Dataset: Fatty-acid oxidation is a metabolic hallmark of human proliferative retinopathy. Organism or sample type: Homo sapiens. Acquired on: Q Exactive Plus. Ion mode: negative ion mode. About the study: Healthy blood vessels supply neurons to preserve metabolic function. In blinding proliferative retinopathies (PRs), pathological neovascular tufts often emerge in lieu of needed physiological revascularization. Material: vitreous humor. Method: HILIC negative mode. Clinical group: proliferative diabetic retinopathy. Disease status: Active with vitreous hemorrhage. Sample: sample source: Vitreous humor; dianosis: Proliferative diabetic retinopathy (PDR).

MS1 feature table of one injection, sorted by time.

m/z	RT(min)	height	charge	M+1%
76.970	4.76	1.1e6	-	-
97.976	4.76	3.1e5	-	-
233.924	4.76	2.1e5	-	-
232.925	4.76	9.6e5	-	-
78.966	4.76	5.8e5	-	-
204.971	4.76	2.7e5	-	-
178.945	4.76	2.7e5	-	-
177.949	4.76	2.3e5	-	-
99.971	4.76	2.3e5	-	-
155.947	4.76	2.2e5	-	-
75.009	4.76	1.5e5	-	-
292.946	4.76	1.5e5	-	-
156.997	4.77	8.0e5	-	-
175.953	4.77	5.1e5	-	-
71.014	4.77	4.4e5	-	-
156.944	4.77	3.1e5	-	-
85.029	4.77	2.2e5	-	-
100.969	4.77	2.0e5	-	-
286.974	4.77	1.7e5	-	-
120.415	4.77	1.6e5	-	-
167.395	4.77	1.4e5	-	-
76.970	4.77	1.0e6	-	-
129.019	4.77	7.2e5	-	-
110.992	4.77	4.4e5	-	-
190.965	4.77	3.0e5	-	-
111.020	4.77	7.2e5	-	-
287.043	4.77	3.9e5	-	-
122.022	4.77	3.1e5	-	-
253.002	4.77	2.3e5	-	-
189.969	4.77	1.8e5	-	-
83.014	4.77	1.4e5	-	-
188.970	4.78	1.5e6	-	-
287.052	4.78	1.0e6	-	-
255.016	4.78	3.9e5	-	-
198.990	4.78	1.9e5	-	-
142.999	4.78	5.1e5	-	-
154.999	4.78	1.4e5	-	-
108.996	4.79	1.4e6	-	-
175.018	4.79	6.8e5	-	-
301.096	4.80	2.4e5	-	-
175.051	4.80	3.4e5	-	-
132.996	4.80	1.9e5	-	-
171.028	4.80	1.7e5	-	-
141.011	4.81	7.6e5	1	6
151.026	4.81	3.5e5	-	-
205.054	4.81	3.1e5	-	-
212.067	4.81	2.4e5	-	-
141.003	4.81	1.6e5	-	-
334.144	4.82	1.4e5	-	-
581.371	4.82	1.4e5	-	-
116.037	4.82	1.6e5	-	-
469.029	4.82	1.5e5	-	-
117.001	4.83	3.5e5	-	-
211.010	4.83	2.5e5	-	-
391.238	4.83	1.3e5	-	-
175.053	4.83	1.4e5	-	-
119.017	4.84	1.1e6	-	-
200.989	4.84	9.8e5	-	-
211.065	4.84	6.9e5	-	-
537.343	4.84	3.9e5	1	36
192.070	4.84	3.1e5	-	-
525.343	4.84	3.0e5	-	-
299.063	4.84	2.4e5	-	-
174.059	4.84	2.1e5	-	-
286.046	4.84	1.5e5	-	-
263.107	4.84	1.5e5	-	-
494.320	4.84	1.4e5	-	-
271.085	4.84	1.7e6	-	-
155.002	4.84	1.3e6	-	-
208.073	4.84	1.3e6	1	16
512.331	4.84	4.4e5	-	-
390.255	4.84	3.8e5	-	-
449.292	4.84	3.4e5	1	20
475.307	4.84	1.7e5	-	-
450.276	4.84	1.4e5	-	-
468.286	4.84	4.2e5	1	26
257.070	4.84	3.2e5	-	-
220.065	4.84	2.8e5	-	-
492.286	4.84	1.8e5	-	-
158.912	4.85	1.0e6	-	-
208.069	4.85	8.0e5	-	-
129.019	4.85	6.6e5	-	-
71.014	4.85	4.8e5	-	-
142.999	4.85	3.2e5	-	-
459.312	4.85	2.5e5	-	-
85.029	4.85	2.3e5	-	-
467.302	4.85	2.0e5	-	-
463.307	4.85	2.0e5	-	-
291.102	4.85	2.0e5	-	-
175.036	4.85	2.6e5	-	-
175.017	4.86	1.1e6	-	-
160.912	4.87	1.0e6	-	-
257.046	4.87	4.5e5	-	-
299.117	4.87	2.8e5	-	-
209.004	4.87	1.4e5	-	-
494.302	4.87	5.7e5	1	27
235.064	4.87	1.5e5	-	-
476.339	4.87	1.4e5	-	-
222.998	4.88	2.6e5	-	-
365.110	4.88	1.7e5	-	-
435.276	4.88	1.4e5	-	-
257.028	4.88	6.2e5	-	-
253.075	4.88	4.9e5	-	-
361.013	4.88	2.4e5	-	-
283.265	4.88	2.2e5	-	-
599.381	4.88	1.4e5	-	-
71.014	4.89	6.4e5	-	-
112.988	4.89	4.1e5	-	-
142.999	4.89	4.4e5	-	-
146.898	4.89	1.4e5	-	-
293.790	4.89	1.3e5	-	-
205.036	4.90	2.8e5	-	-
383.102	4.90	1.4e5	-	-
190.036	4.90	9.3e5	-	-
102.020	4.90	4.4e5	-	-
365.223	4.90	2.8e5	-	-
197.007	4.90	2.4e5	-	-
272.089	4.90	1.7e5	-	-
83.014	4.90	1.6e5	-	-
369.086	4.91	4.4e5	1	13
286.105	4.91	3.0e5	-	-
279.010	4.91	1.4e5	-	-
234.992	4.91	1.3e5	-	-
111.009	4.91	3.3e5	-	-
122.022	4.91	2.0e5	-	-
691.388	4.91	1.6e5	-	-
85.029	4.92	2.8e5	-	-
253.002	4.92	2.3e5	-	-
218.007	4.92	1.8e5	-	-
183.188	4.92	1.6e5	-	-
174.017	4.93	7.9e5	-	-
554.372	4.93	2.5e5	-	-
175.060	4.93	2.1e5	-	-
85.027	4.93	1.4e5	-	-
129.019	4.94	6.2e5	-	-
157.033	4.94	2.4e5	-	-
73.029	4.94	1.8e5	-	-
195.058	4.94	1.5e5	-	-
119.017	4.94	1.0e6	-	-
215.074	4.94	3.0e5	-	-
175.006	4.95	1.5e5	-	-
309.083	4.95	1.6e5	-	-
90.986	4.95	2.2e5	-	-
76.970	4.96	9.3e5	-	-
194.979	4.96	1.6e5	-	-
246.995	4.97	2.3e5	-	-
351.094	4.98	2.6e5	-	-
365.110	4.98	1.5e5	-	-
108.996	4.99	1.5e6	-	-
76.970	4.99	1.1e6	-	-
187.973	4.99	8.3e5	-	-
175.051	4.99	3.2e5	-	-
267.091	4.99	2.4e5	-	-
285.047	4.99	1.6e6	-	-
168.963	4.99	7.7e5	-	-
194.053	4.99	5.3e5	-	-
225.080	4.99	4.4e5	-	-
212.065	4.99	3.5e5	-	-
301.096	4.99	2.8e5	-	-
383.120	4.99	1.8e5	-	-
369.105	4.99	1.4e5	-	-
196.994	5.00	7.2e5	-	-
141.011	5.00	6.5e5	-	-
141.003	5.00	1.4e5	-	-
141.029	5.00	1.6e5	-	-
287.098	5.00	1.5e5	-	-
120.415	5.00	1.4e5	-	-
202.054	5.01	1.7e5	-	-
141.011	5.01	5.5e5	-	-
267.036	5.01	2.5e5	-	-
142.998	5.01	2.4e5	-	-
103.040	5.01	1.4e5	-	-
175.019	5.02	3.1e5	-	-
72.993	5.02	1.6e5	-	-
177.047	5.02	3.7e5	-	-
119.035	5.02	2.1e5	-	-
286.047	5.02	1.3e5	-	-
163.025	5.02	2.5e5	-	-
275.038	5.02	1.3e5	-	-
195.040	5.03	1.9e5	-	-
113.023	5.04	1.0e6	1	4
131.035	5.04	5.9e5	-	-
103.004	5.04	3.8e5	-	-
212.067	5.04	3.4e5	-	-
271.031	5.04	1.3e5	-	-
488.287	5.05	1.4e5	-	-
113.024	5.05	9.7e5	1	3
247.041	5.05	5.2e5	-	-
163.025	5.05	3.2e5	-	-
299.081	5.05	2.8e5	-	-
133.014	5.05	2.5e5	-	-
198.990	5.05	1.7e5	-	-
76.970	5.05	1.0e6	-	-
117.001	5.05	3.0e5	-	-
165.041	5.05	2.6e5	-	-
274.060	5.05	2.2e5	-	-
254.020	5.05	1.5e5	-	-
514.303	5.06	3.9e5	-	-
71.014	5.06	2.8e5	-	-
85.029	5.06	2.1e5	-	-
